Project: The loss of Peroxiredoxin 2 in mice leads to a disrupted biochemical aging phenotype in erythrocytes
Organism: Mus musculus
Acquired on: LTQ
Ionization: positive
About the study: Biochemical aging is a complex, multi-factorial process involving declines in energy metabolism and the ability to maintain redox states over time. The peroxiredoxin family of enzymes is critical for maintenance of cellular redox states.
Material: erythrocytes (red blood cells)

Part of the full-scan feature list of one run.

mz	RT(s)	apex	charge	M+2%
454.3	191	5.7e4	-	-
633.0	191	1.4e4	-	-
627.8	191	1.3e4	1	-
351.9	191	8.8e3	-	-
346.1	191	7.9e3	-	-
537.3	191	7.4e3	-	-
350.2	191	7.0e3	-	-
372.7	191	6.2e3	-	-
188.1	192	4.0e4	-	-
172.2	192	4.9e4	-	-
320.2	192	8.9e3	-	-
189.0	193	1.9e4	-	-
345.2	193	6.6e3	-	-
226.1	194	1.9e4	-	-
460.2	194	1.8e4	1	-
387.9	194	7.3e3	-	-
120.2	194	8.1e3	-	-
356.2	194	6.3e3	-	-
442.1	195	3.2e4	1	17
121.1	195	2.5e4	-	-
243.1	195	1.4e4	-	-
125.2	195	1.1e4	-	-
409.3	195	1.0e4	-	-
101.2	195	1.2e4	-	-
441.3	195	8.7e3	-	-
461.9	195	7.0e3	-	-
361.2	196	5.0e4	1	9
167.0	196	4.2e4	-	-
148.3	196	2.6e4	-	-
296.1	196	1.4e4	-	-
383.3	196	9.5e3	-	-
349.1	196	9.5e3	-	-
295.2	196	1.2e4	-	-
517.0	196	6.8e3	-	-
408.8	196	8.5e3	-	-
291.2	196	7.6e3	-	-
410.8	197	2.2e4	-	-
338.0	197	7.1e3	-	-
394.5	197	4.5e4	-	-
250.1	198	1.2e4	-	-
